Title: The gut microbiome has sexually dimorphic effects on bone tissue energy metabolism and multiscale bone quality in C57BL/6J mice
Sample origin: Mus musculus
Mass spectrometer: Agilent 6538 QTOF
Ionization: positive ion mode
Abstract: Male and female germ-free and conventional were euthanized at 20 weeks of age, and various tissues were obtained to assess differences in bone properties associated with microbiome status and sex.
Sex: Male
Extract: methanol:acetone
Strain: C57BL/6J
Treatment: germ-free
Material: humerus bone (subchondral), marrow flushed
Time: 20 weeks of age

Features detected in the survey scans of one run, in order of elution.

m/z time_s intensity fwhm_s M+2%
114.955 860 1.3e3 14 -
134.093 861 1.6e3 176 -
226.901 861 1.2e3 31 -
126.997 861 1.2e3 11 -
108.961 862 2.3e3 15 -
212.140 862 1.7e3 59 -
696.181 864 1.6e3 11 -
583.990 864 1.5e3 14 -
137.102 865 3.1e3 14 -
137.106 866 2.0e3 15 -
114.951 866 2.0e3 15 -
109.987 866 1.0e3 8 -
204.884 866 8.4e2 10 -
240.953 869 1.6e3 15 -
288.918 869 1.3e3 18 -
113.939 869 9.5e2 8 -
218.915 869 7.7e2 7 -
160.176 871 1.3e3 38 -
704.003 871 1.2e3 7 -
128.948 872 1.5e3 18 -
162.123 872 1.2e3 35 -
425.210 872 1.2e3 20 -
591.494 873 2.5e3 10 -
591.325 873 2.4e3 12 -
126.961 873 1.5e3 26 -
132.099 873 1.2e3 16 -
703.800 873 1.1e3 8 -
305.148 875 1.8e3 11 -
139.002 875 9.1e2 15 -
124.148 876 1.2e3 12 -
240.958 876 8.8e2 10 -
114.955 877 2.1e3 56 -
220.932 877 1.5e3 29 -
324.886 877 1.0e3 7 -
297.164 877 9.8e2 10 -
270.912 879 1.1e3 12 -
158.959 880 1.8e3 14 -
305.154 881 1.7e3 42 -
288.918 881 1.2e3 8 -
289.119 881 9.6e2 15 -
598.663 883 1.5e3 12 -
215.119 883 1.0e3 19 -
516.277 883 9.1e2 10 -
269.129 883 8.8e2 12 -
141.953 884 2.1e3 69 -
285.271 886 2.1e3 12 -
120.968 887 2.5e3 42 -
143.995 888 2.3e3 90 -
112.046 888 1.0e3 19 -
277.210 890 1.1e3 8 -
176.926 890 8.9e2 11 -
116.928 891 1.6e3 16 -
105.940 891 1.5e3 34 -
133.924 891 1.5e3 65 -
102.937 891 1.2e3 12 -
160.176 891 1.2e3 10 -
381.291 892 1.2e3 49 -
1521.948 892 8.8e2 16 -
138.097 894 6.5e3 18 -
214.915 894 3.6e3 35 -
120.078 898 1.7e3 94 -
166.128 898 1.3e3 14 -
132.099 898 1.2e3 18 -
214.910 899 2.4e3 8 -
161.977 899 1.5e3 46 -
305.154 899 1.5e3 11 -
256.902 899 9.4e2 16 -
164.992 901 9.8e2 26 -
164.925 902 1.7e3 53 -
184.878 902 1.4e3 10 -
162.916 902 1.4e3 29 -
124.148 902 1.1e3 22 -
110.056 902 1.1e3 23 -
323.221 902 8.1e2 10 -
143.991 903 2.3e3 20 -
220.932 903 1.4e3 18 -
265.881 903 1.2e3 7 -
245.095 905 1.0e3 22 -
217.103 906 3.7e3 10 -
126.124 906 2.2e3 34 -
148.110 906 1.2e3 10 -
146.077 906 1.0e3 12 -
134.940 906 8.4e2 7 -
184.883 907 2.0e3 31 -
205.905 907 1.8e3 41 -
620.506 907 1.6e3 7 -
262.918 907 1.1e3 23 -
162.123 907 8.4e2 35 -
111.940 909 1.8e3 30 -
243.936 909 1.4e3 104 -
110.941 910 2.2e3 34 -
305.148 910 1.9e3 14 -
620.680 910 1.6e3 10 -
158.972 910 1.4e3 99 -
117.931 910 1.0e3 18 -
425.210 910 1.0e3 5 -
132.063 911 1.9e3 19 -
288.918 913 1.1e3 12 -
160.176 914 1.1e3 16 -
102.053 914 1.1e3 18 -
